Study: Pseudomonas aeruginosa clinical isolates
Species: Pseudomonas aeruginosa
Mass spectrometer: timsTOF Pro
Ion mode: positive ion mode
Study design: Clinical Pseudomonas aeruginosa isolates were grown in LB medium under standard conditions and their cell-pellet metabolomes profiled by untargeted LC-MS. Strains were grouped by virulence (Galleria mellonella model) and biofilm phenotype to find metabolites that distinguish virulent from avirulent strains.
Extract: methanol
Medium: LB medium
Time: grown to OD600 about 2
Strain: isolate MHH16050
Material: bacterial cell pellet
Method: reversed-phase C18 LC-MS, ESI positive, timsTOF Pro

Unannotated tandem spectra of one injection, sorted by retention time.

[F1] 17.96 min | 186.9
[55.8, 55]
[65.7, 46]
[72.7, 55]
[77.6, 28]
[79.6, 48]
[81.6, 41]
[91.5, 40]
[97.5, 40]
[101.3, 53]
[101.5, 44]
[105.4, 44]
[116.3, 30]
[117.3, 32]
[119.3, 26]
[125.3, 40]
[130.0, 19]
[130.2, 101]
[140.1, 37]
[143.2, 36]
[145.2, 43]
[171.0, 34]
[186.9, 999]
[187.1, 23]

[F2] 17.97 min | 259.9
[65.7, 57]
[104.4, 42]
[105.4, 40]
[105.4, 40]
[118.3, 27]
[119.3, 56]
[132.2, 63]
[142.1, 19]
[143.2, 46]
[146.1, 368]
[147.1, 170]
[153.1, 49]
[155.1, 42]
[171.0, 25]
[175.0, 38]
[185.9, 46]
[187.9, 71]
[188.9, 27]
[215.9, 41]
[236.7, 25]
[259.9, 999]
[260.0, 23]

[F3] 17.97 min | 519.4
[63.7, 49]
[87.6, 30]
[88.5, 77]
[95.5, 56]
[118.3, 92]
[135.3, 49]
[157.0, 141]
[158.9, 42]
[171.0, 49]
[173.0, 58]
[176.9, 53]
[176.9, 39]
[178.0, 32]
[189.0, 107]
[215.8, 56]
[222.7, 44]
[233.9, 42]
[236.9, 37]
[252.8, 67]
[253.4, 53]
[274.9, 62]
[385.5, 67]
[386.5, 63]
[519.3, 42]
[519.3, 65]
[519.4, 999]

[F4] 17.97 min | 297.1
[46.9, 194]
[57.8, 158]
[63.7, 77]
[69.7, 167]
[74.7, 466]
[91.5, 63]
[101.4, 172]
[109.4, 167]
[115.3, 185]
[142.2, 81]
[159.0, 230]
[168.0, 140]
[180.0, 176]
[197.9, 113]
[208.9, 99]
[208.9, 104]
[237.9, 149]
[297.1, 999]

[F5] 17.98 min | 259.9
[93.5, 55]
[94.0, 33]
[105.4, 67]
[118.3, 49]
[120.3, 53]
[123.3, 74]
[130.2, 43]
[133.2, 106]
[146.1, 882]
[147.0, 43]
[147.1, 106]
[158.9, 31]
[162.0, 37]
[172.0, 63]
[175.0, 327]
[187.9, 88]
[196.9, 43]
[201.9, 82]
[204.7, 59]
[215.9, 74]
[259.9, 999]

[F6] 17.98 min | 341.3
[57.8, 28]
[69.7, 24]
[81.6, 22]
[89.5, 13]
[91.5, 17]
[91.5, 15]
[95.5, 17]
[125.3, 16]
[135.1, 15]
[159.1, 48]
[165.0, 16]
[171.1, 19]
[172.0, 132]
[173.0, 27]
[186.0, 20]
[187.9, 17]
[200.9, 12]
[226.6, 11]
[237.9, 10]
[273.0, 10]
[297.0, 10]
[340.9, 11]
[341.3, 999]

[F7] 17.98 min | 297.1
[55.8, 176]
[58.8, 225]
[116.3, 143]
[162.0, 77]
[172.0, 225]
[186.0, 198]
[216.9, 192]
[237.9, 165]
[281.8, 187]
[297.1, 999]

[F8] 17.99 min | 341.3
[107.4, 20]
[109.4, 14]
[135.3, 28]
[141.1, 14]
[145.1, 14]
[157.0, 13]
[159.1, 57]
[161.1, 15]
[162.0, 13]
[162.9, 28]
[170.0, 19]
[171.1, 18]
[172.0, 96]
[172.0, 24]
[173.0, 35]
[182.0, 14]
[182.9, 22]
[184.9, 10]
[185.9, 36]
[204.9, 15]
[223.9, 17]
[225.9, 14]
[252.9, 11]
[341.2, 18]
[341.3, 999]
[341.7, 11]

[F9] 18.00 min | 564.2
[119.3, 30]
[156.0, 64]
[209.9, 49]
[220.8, 66]
[230.8, 49]
[265.9, 62]
[296.7, 59]
[300.7, 44]
[502.2, 45]
[508.0, 28]
[564.1, 57]
[564.2, 999]
[564.3, 55]

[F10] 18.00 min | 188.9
[55.8, 35]
[57.8, 35]
[57.8, 35]
[83.6, 58]
[86.6, 38]
[89.5, 32]
[91.5, 110]
[92.5, 40]
[97.5, 139]
[98.5, 33]
[116.3, 30]
[116.3, 37]
[117.3, 44]
[118.3, 96]
[130.2, 48]
[131.2, 30]
[132.1, 59]
[142.2, 18]
[143.2, 60]
[144.2, 21]
[148.0, 23]
[154.1, 35]
[169.0, 66]
[171.0, 293]
[172.0, 20]
[172.0, 26]
[188.9, 999]
[189.0, 35]

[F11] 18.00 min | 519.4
[56.8, 64]
[81.6, 63]
[171.0, 41]
[176.9, 29]
[189.0, 82]
[194.8, 34]
[200.8, 41]
[239.9, 57]
[240.7, 57]
[244.7, 31]
[244.9, 66]
[305.1, 47]
[385.5, 43]
[386.5, 27]
[386.8, 24]
[388.6, 23]
[475.6, 38]
[519.4, 999]
[519.4, 38]

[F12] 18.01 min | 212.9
[58.8, 64]
[71.7, 47]
[81.5, 46]
[106.3, 57]
[116.4, 57]
[119.3, 46]
[126.2, 49]
[143.0, 27]
[144.2, 56]
[167.0, 52]
[167.0, 32]
[169.0, 228]
[170.0, 47]
[170.0, 299]
[193.9, 46]
[197.9, 261]
[212.9, 999]

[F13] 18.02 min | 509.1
[57.8, 36]
[58.4, 28]
[71.7, 45]
[85.6, 46]
[95.5, 46]
[113.4, 78]
[125.3, 57]
[150.1, 29]
[176.9, 105]
[180.0, 46]
[191.9, 75]
[194.8, 999]
[195.8, 28]
[238.9, 47]
[239.0, 46]
[260.6, 36]
[311.9, 28]
[313.2, 338]
[314.2, 29]
[315.2, 32]
[320.1, 35]
[325.2, 36]
[339.3, 35]
[371.4, 102]
[379.5, 36]
[415.9, 50]
[507.2, 35]
[509.1, 92]

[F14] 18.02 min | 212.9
[59.8, 78]
[71.7, 106]
[74.9, 41]
[117.3, 104]
[127.3, 106]
[142.1, 101]
[143.1, 101]
[144.1, 93]
[153.0, 85]
[155.1, 62]
[169.0, 999]
[169.7, 47]
[170.0, 507]
[171.0, 155]
[197.9, 238]
[209.9, 62]
[212.9, 932]

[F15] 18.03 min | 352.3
[55.8, 30]
[61.8, 26]
[81.5, 32]
[81.6, 999]
[82.6, 26]
[94.5, 230]
[95.5, 23]
[99.5, 28]
[101.4, 49]
[108.4, 95]
[109.4, 35]
[113.4, 39]
[122.3, 47]
[123.3, 80]
[136.2, 30]
[137.2, 22]
[140.1, 16]
[150.1, 274]
[157.0, 72]
[165.1, 125]
[166.0, 20]
[166.1, 32]
[180.0, 23]
[191.9, 31]
[193.9, 796]
[209.9, 40]
[295.1, 19]
[352.2, 24]

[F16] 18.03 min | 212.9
[86.6, 122]
[99.5, 58]
[117.3, 128]
[118.3, 82]
[122.3, 165]
[126.2, 56]
[126.3, 45]
[137.2, 72]
[143.1, 93]
[144.1, 90]
[144.2, 106]
[153.1, 93]
[154.6, 106]
[155.1, 122]
[169.0, 696]
[170.0, 316]
[179.9, 40]
[194.0, 104]
[197.9, 69]
[197.9, 430]
[198.9, 64]
[212.9, 999]

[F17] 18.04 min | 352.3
[61.7, 35]
[71.7, 19]
[75.6, 32]
[81.5, 65]
[81.6, 999]
[89.5, 19]
[91.5, 39]
[94.5, 146]
[95.5, 18]
[99.5, 46]
[103.4, 26]
[108.4, 66]
[109.4, 23]
[113.4, 35]
[122.3, 39]
[136.2, 78]
[150.1, 144]
[151.1, 18]
[157.0, 17]
[159.1, 25]
[164.1, 26]
[165.1, 215]
[191.9, 37]
[193.9, 380]
[194.9, 65]
[197.9, 18]
[209.9, 55]
[236.8, 19]

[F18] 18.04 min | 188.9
[71.7, 82]
[77.6, 92]
[78.6, 59]
[81.6, 69]
[89.5, 53]
[91.5, 121]
[97.5, 63]
[106.4, 155]
[115.3, 55]
[117.3, 86]
[117.3, 100]
[118.3, 96]
[128.2, 63]
[130.2, 49]
[131.2, 78]
[132.1, 63]
[140.7, 65]
[143.1, 76]
[143.2, 57]
[144.1, 35]
[144.2, 59]
[154.1, 51]
[155.1, 76]
[169.0, 92]
[171.0, 670]
[172.0, 74]
[189.0, 999]

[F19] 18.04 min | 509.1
[55.8, 63]
[57.8, 46]
[71.7, 73]
[83.6, 51]
[89.6, 79]
[95.5, 51]
[121.2, 44]
[158.9, 44]
[164.9, 48]
[176.0, 48]
[176.9, 91]
[189.0, 44]
[192.9, 25]
[194.8, 999]
[195.8, 169]
[218.8, 44]
[257.0, 27]
[268.8, 45]
[313.2, 135]
[314.2, 61]
[351.0, 55]
[429.9, 39]
[446.3, 25]
[458.4, 35]
[471.6, 27]
[473.6, 46]
[477.2, 51]
[509.1, 90]

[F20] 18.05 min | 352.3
[61.8, 38]
[71.7, 34]
[74.7, 27]
[81.5, 37]
[81.6, 999]
[94.5, 158]
[95.5, 34]
[108.4, 47]
[109.4, 25]
[113.3, 23]
[113.4, 49]
[117.3, 23]
[122.3, 40]
[126.2, 28]
[136.2, 46]
[137.2, 32]
[149.0, 21]
[150.1, 101]
[151.1, 21]
[157.0, 21]
[157.1, 26]
[164.1, 69]
[165.1, 120]
[166.1, 48]
[174.9, 23]
[193.9, 616]
[194.9, 55]
[209.9, 55]

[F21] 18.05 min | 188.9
[77.6, 65]
[79.6, 37]
[83.6, 97]
[91.5, 344]
[93.5, 46]
[101.4, 55]
[103.4, 32]
[104.3, 40]
[107.4, 34]
[115.3, 43]
[117.3, 47]
[118.3, 256]
[119.3, 67]
[129.2, 43]
[130.2, 32]
[132.1, 32]
[143.2, 96]
[144.2, 35]
[154.1, 53]
[169.0, 146]
[171.0, 110]
[172.0, 90]
[189.0, 999]
[189.1, 34]

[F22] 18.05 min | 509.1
[57.8, 112]
[71.7, 48]
[81.6, 56]
[81.6, 52]
[109.3, 57]
[125.3, 48]
[137.2, 54]
[141.1, 34]
[151.0, 56]
[156.9, 51]
[165.1, 71]
[171.1, 54]
[176.8, 54]
[176.9, 57]
[180.0, 61]
[194.8, 999]
[195.8, 38]
[209.9, 28]
[239.0, 103]
[313.2, 308]
[314.2, 44]
[323.2, 34]
[327.1, 46]
[435.1, 31]
[477.2, 64]
[486.7, 31]
[509.1, 59]
[509.2, 43]

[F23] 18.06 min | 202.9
[57.8, 46]
[69.7, 98]
[84.6, 62]
[89.5, 66]
[90.5, 59]
[92.0, 91]
[92.5, 57]
[93.5, 41]
[101.4, 66]
[106.4, 48]
[118.3, 105]
[125.3, 82]
[129.2, 89]
[130.2, 52]
[130.2, 55]
[133.2, 100]
[143.2, 71]
[144.2, 75]
[162.0, 59]
[175.0, 84]
[184.9, 999]
[185.9, 64]
[202.9, 538]

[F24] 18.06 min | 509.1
[57.8, 86]
[81.6, 41]
[96.5, 61]
[109.4, 65]
[120.2, 65]
[137.3, 71]
[139.3, 69]
[141.3, 33]
[161.1, 37]
[174.9, 32]
[176.9, 63]
[178.0, 37]
[194.8, 999]
[195.8, 100]
[222.7, 43]
[224.7, 54]
[227.9, 41]
[268.8, 54]
[300.7, 47]
[313.2, 355]
[314.2, 121]
[418.0, 45]
[459.3, 43]
[509.1, 132]
[509.2, 37]

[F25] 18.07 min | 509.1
[55.8, 63]
[57.8, 137]
[57.8, 114]
[71.7, 52]
[81.6, 73]
[85.6, 57]
[98.5, 62]
[100.5, 62]
[101.5, 46]
[113.4, 62]
[117.4, 49]
[123.3, 55]
[157.0, 39]
[172.8, 80]
[194.8, 999]
[194.9, 73]
[235.8, 55]
[256.6, 57]
[257.0, 52]
[258.9, 43]
[284.7, 39]
[313.2, 278]
[314.2, 115]
[335.2, 47]
[459.4, 51]
[468.6, 46]
[490.8, 44]
[509.1, 814]

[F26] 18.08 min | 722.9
[55.8, 84]
[57.8, 89]
[67.7, 105]
[69.7, 64]
[79.6, 68]
[81.6, 257]
[83.6, 284]
[93.5, 55]
[95.5, 77]
[97.5, 150]
[107.4, 43]
[109.4, 43]
[111.4, 41]
[115.3, 78]
[123.3, 54]
[135.3, 118]
[151.2, 41]
[158.0, 54]
[174.9, 68]
[192.0, 48]
[247.0, 48]
[265.0, 45]
[280.0, 50]
[297.1, 62]
[578.6, 999]
[579.6, 678]
[580.6, 141]
[581.6, 48]

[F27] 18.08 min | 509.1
[57.8, 27]
[81.6, 30]
[84.6, 34]
[99.5, 30]
[115.3, 24]
[133.2, 33]
[157.1, 24]
[164.9, 23]
[166.0, 37]
[176.0, 21]
[176.9, 62]
[180.0, 53]
[194.0, 24]
[194.8, 580]
[196.8, 19]
[211.9, 24]
[232.8, 20]
[237.8, 19]
[268.8, 22]
[280.8, 24]
[313.2, 99]
[314.2, 20]
[337.2, 16]
[363.4, 22]
[374.5, 24]
[497.0, 19]
[507.1, 21]
[509.1, 999]

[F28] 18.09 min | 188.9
[55.8, 107]
[57.8, 59]
[63.7, 67]
[77.6, 74]
[89.5, 110]
[91.5, 57]
[109.4, 66]
[116.3, 59]
[118.3, 330]
[119.3, 69]
[120.3, 64]
[125.3, 59]
[128.2, 85]
[129.2, 72]
[131.2, 55]
[133.2, 66]
[143.1, 33]
[143.2, 105]
[144.2, 52]
[154.1, 59]
[159.0, 91]
[169.0, 91]
[170.0, 41]
[171.0, 264]
[172.0, 72]
[189.0, 999]

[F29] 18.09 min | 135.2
[51.8, 406]
[53.8, 150]
[77.6, 999]
[79.6, 39]
[91.5, 67]
[92.5, 102]
[95.5, 272]
[104.6, 60]
[105.4, 376]
[107.4, 406]
[117.3, 125]
[135.2, 157]

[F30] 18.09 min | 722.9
[55.8, 58]
[57.8, 61]
[58.8, 75]
[69.7, 294]
[71.7, 68]
[77.6, 69]
[83.6, 104]
[85.6, 63]
[93.5, 127]
[97.5, 57]
[105.4, 63]
[109.4, 83]
[121.3, 66]
[135.3, 93]
[136.2, 74]
[157.0, 68]
[191.0, 39]
[218.8, 41]
[237.0, 98]
[265.0, 115]
[339.3, 46]
[385.5, 88]
[434.1, 46]
[578.6, 999]
[579.6, 481]
[580.6, 186]
[581.6, 41]
[619.0, 41]

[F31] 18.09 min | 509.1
[57.8, 13]
[71.7, 14]
[95.5, 21]
[105.4, 13]
[133.2, 13]
[145.1, 7]
[147.1, 16]
[154.1, 16]
[157.0, 17]
[158.1, 12]
[162.9, 11]
[180.0, 7]
[190.8, 8]
[193.9, 11]
[194.8, 232]
[195.0, 11]
[195.8, 11]
[203.9, 7]
[209.9, 7]
[313.2, 42]
[314.2, 11]
[359.3, 8]
[427.9, 7]
[495.6, 8]
[507.3, 11]
[509.1, 999]
[509.3, 8]
[509.4, 9]

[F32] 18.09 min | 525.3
[81.5, 43]
[81.6, 68]
[82.6, 99]
[110.4, 72]
[143.1, 87]
[177.9, 39]
[193.9, 54]
[200.8, 68]
[206.7, 43]
[224.9, 52]
[226.7, 85]
[314.1, 105]
[320.8, 45]
[385.5, 76]
[387.5, 35]
[398.6, 54]
[422.6, 35]
[482.7, 70]
[523.3, 35]
[523.4, 124]
[523.6, 47]
[525.3, 999]
[525.4, 54]
[525.6, 47]

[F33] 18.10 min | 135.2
[51.8, 492]
[56.8, 36]
[75.6, 65]
[77.6, 999]
[78.3, 41]
[79.6, 140]
[91.5, 166]
[95.5, 188]
[96.5, 60]
[105.4, 765]
[106.4, 65]
[107.4, 765]
[108.4, 104]
[117.3, 63]
[117.3, 60]
[135.2, 51]

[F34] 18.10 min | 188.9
[56.8, 63]
[77.6, 59]
[83.5, 54]
[83.6, 38]
[90.5, 43]
[91.5, 92]
[92.0, 22]
[92.0, 22]
[92.5, 38]
[97.5, 68]
[100.5, 79]
[115.3, 59]
[116.3, 58]
[118.3, 310]
[120.3, 39]
[120.3, 41]
[121.3, 56]
[130.2, 31]
[143.2, 97]
[144.2, 33]
[145.2, 55]
[146.0, 21]
[157.0, 20]
[169.0, 30]
[171.0, 397]
[173.0, 41]
[189.0, 999]

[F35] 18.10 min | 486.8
[57.8, 24]
[61.8, 32]
[69.7, 61]
[71.7, 33]
[73.7, 29]
[85.6, 26]
[91.5, 371]
[92.5, 27]
[104.4, 41]
[105.4, 96]
[111.4, 52]
[113.4, 27]
[127.3, 59]
[133.2, 999]
[134.2, 61]
[135.2, 31]
[149.1, 172]
[150.1, 15]
[150.1, 24]
[153.1, 62]
[154.1, 19]
[171.0, 98]
[173.0, 16]
[189.0, 61]
[212.9, 17]
[250.9, 16]
[313.2, 47]
[325.2, 16]

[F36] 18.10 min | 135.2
[51.8, 365]
[52.8, 79]
[65.7, 43]
[75.6, 55]
[75.6, 39]
[77.6, 999]
[78.6, 51]
[91.5, 164]
[92.5, 37]
[95.5, 236]
[105.4, 519]
[107.4, 393]
[107.4, 46]
[108.4, 97]
[120.3, 44]
[135.2, 69]

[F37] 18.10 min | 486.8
[45.9, 13]
[55.8, 24]
[57.8, 22]
[57.8, 50]
[71.7, 23]
[73.7, 23]
[79.6, 45]
[81.6, 27]
[85.6, 84]
[91.5, 345]
[93.5, 23]
[105.4, 39]
[109.4, 45]
[111.4, 73]
[127.3, 31]
[133.2, 999]
[134.2, 46]
[147.1, 64]
[148.1, 16]
[149.1, 180]
[153.1, 43]
[171.0, 94]
[172.0, 25]
[189.0, 42]
[193.9, 14]
[216.9, 14]
[247.9, 16]
[313.2, 58]

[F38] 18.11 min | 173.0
[55.8, 69]
[55.8, 100]
[65.7, 79]
[67.7, 80]
[67.7, 57]
[68.7, 94]
[69.7, 69]
[77.6, 130]
[78.6, 77]
[81.6, 84]
[89.5, 69]
[109.4, 80]
[110.4, 128]
[118.3, 67]
[127.2, 67]
[131.2, 65]
[132.1, 65]
[143.2, 33]
[144.1, 285]
[145.1, 55]
[159.1, 43]
[171.0, 100]
[173.0, 88]
[173.0, 999]

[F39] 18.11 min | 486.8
[57.8, 35]
[69.7, 47]
[79.6, 31]
[81.6, 59]
[85.6, 33]
[85.6, 119]
[91.5, 348]
[93.5, 33]
[99.5, 44]
[103.4, 27]
[104.4, 37]
[105.4, 54]
[111.4, 26]
[127.3, 40]
[133.2, 999]
[134.2, 218]
[145.1, 11]
[147.1, 59]
[149.1, 200]
[150.1, 23]
[153.1, 37]
[153.1, 13]
[171.0, 167]
[189.0, 47]
[214.9, 13]
[272.9, 11]
[313.2, 39]
[314.2, 13]

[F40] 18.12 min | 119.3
[57.8, 88]
[65.7, 214]
[72.7, 281]
[73.7, 57]
[91.5, 999]
[92.5, 71]
[92.5, 81]
[97.4, 43]
[119.3, 96]

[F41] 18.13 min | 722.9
[55.8, 164]
[57.8, 80]
[67.7, 265]
[69.7, 190]
[79.6, 226]
[81.6, 228]
[83.6, 166]
[89.6, 77]
[91.5, 71]
[93.5, 170]
[95.5, 357]
[97.5, 65]
[121.3, 164]
[123.3, 80]
[174.8, 58]
[237.0, 95]
[242.7, 65]
[280.0, 105]
[385.5, 86]
[387.7, 101]
[509.1, 67]
[531.1, 58]
[550.0, 58]
[578.6, 999]
[579.6, 558]
[580.6, 190]
[594.6, 62]
[712.9, 60]

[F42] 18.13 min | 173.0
[55.8, 40]
[65.7, 86]
[67.7, 99]
[77.6, 192]
[81.6, 115]
[85.6, 45]
[91.5, 37]
[95.5, 70]
[104.4, 35]
[109.4, 303]
[110.4, 56]
[116.3, 29]
[117.3, 25]
[119.3, 48]
[130.2, 33]
[143.2, 50]
[144.1, 30]
[145.1, 24]
[155.0, 31]
[173.0, 999]

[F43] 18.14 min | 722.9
[55.8, 182]
[57.8, 58]
[67.7, 135]
[69.7, 200]
[70.7, 57]
[70.7, 67]
[81.6, 118]
[83.6, 160]
[93.5, 97]
[95.5, 230]
[97.5, 49]
[109.4, 72]
[112.4, 69]
[123.3, 93]
[172.9, 69]
[184.8, 78]
[194.9, 55]
[229.9, 51]
[237.0, 123]
[247.0, 52]
[265.0, 124]
[280.0, 70]
[385.5, 102]
[386.5, 66]
[578.6, 999]
[579.6, 316]
[579.7, 51]
[580.6, 60]

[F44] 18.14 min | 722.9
[55.8, 87]
[63.7, 35]
[67.7, 44]
[69.7, 196]
[81.6, 88]
[83.6, 104]
[84.6, 62]
[89.6, 33]
[93.5, 41]
[97.5, 52]
[109.4, 58]
[113.4, 50]
[121.3, 33]
[121.3, 68]
[135.2, 42]
[157.0, 32]
[167.1, 50]
[169.1, 50]
[226.7, 69]
[232.8, 35]
[266.0, 110]
[280.0, 89]
[281.0, 35]
[526.4, 42]
[578.6, 999]
[579.6, 297]
[580.6, 124]
[720.9, 35]

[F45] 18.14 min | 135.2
[51.3, 45]
[51.8, 325]
[52.8, 83]
[53.8, 165]
[77.6, 999]
[78.6, 159]
[79.6, 102]
[95.5, 223]
[105.4, 900]
[107.4, 919]
[108.4, 108]
[135.2, 172]

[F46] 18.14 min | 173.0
[55.8, 88]
[67.7, 491]
[71.7, 74]
[77.6, 127]
[79.6, 65]
[90.5, 76]
[94.5, 114]
[104.4, 81]
[105.4, 95]
[106.4, 262]
[111.4, 81]
[112.4, 79]
[118.3, 79]
[119.3, 100]
[130.2, 185]
[144.1, 204]
[144.2, 53]
[145.2, 72]
[157.1, 65]
[158.1, 63]
[171.0, 95]
[173.0, 999]

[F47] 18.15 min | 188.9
[69.7, 34]
[81.6, 45]
[83.6, 51]
[90.5, 30]
[90.5, 39]
[91.5, 94]
[97.5, 65]
[106.4, 36]
[107.4, 55]
[109.9, 37]
[116.3, 71]
[117.3, 29]
[117.3, 64]
[118.3, 97]
[125.3, 35]
[131.2, 32]
[132.1, 37]
[142.2, 30]
[143.2, 29]
[145.2, 27]
[160.1, 30]
[161.1, 32]
[169.0, 82]
[170.0, 35]
[171.0, 445]
[172.0, 31]
[172.0, 42]
[188.9, 999]

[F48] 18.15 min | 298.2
[74.7, 298]
[83.6, 103]
[92.5, 56]
[107.4, 100]
[123.3, 41]
[159.1, 153]
[161.1, 62]
[168.0, 74]
[172.0, 85]
[183.9, 94]
[253.0, 50]
[298.2, 999]

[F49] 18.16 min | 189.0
[55.8, 31]
[68.7, 39]
[83.6, 65]
[84.6, 35]
[86.6, 39]
[89.5, 51]
[91.5, 151]
[97.5, 47]
[105.4, 33]
[117.3, 31]
[118.3, 101]
[119.3, 24]
[122.2, 67]
[125.3, 27]
[128.2, 28]
[129.2, 28]
[132.1, 31]
[143.1, 19]
[143.2, 60]
[145.2, 24]
[154.1, 33]
[155.1, 34]
[161.1, 40]
[169.0, 81]
[169.2, 34]
[171.0, 203]
[172.0, 27]
[189.0, 999]

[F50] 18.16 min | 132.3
[51.8, 68]
[63.7, 60]
[64.6, 87]
[69.7, 366]
[78.6, 38]
[86.6, 999]
[90.5, 70]
[91.0, 130]

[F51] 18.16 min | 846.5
[70.7, 95]
[80.6, 72]
[83.5, 58]
[83.6, 118]
[91.5, 292]
[91.5, 83]
[143.0, 49]
[174.9, 97]
[226.7, 169]
[230.7, 63]
[284.9, 60]
[294.8, 109]
[315.5, 63]
[385.5, 90]
[395.6, 58]
[425.6, 44]
[509.1, 999]
[510.1, 427]
[511.1, 97]
[559.5, 51]
[565.1, 49]
[628.9, 58]
[743.4, 51]
[769.1, 42]
[785.5, 46]
[788.5, 44]
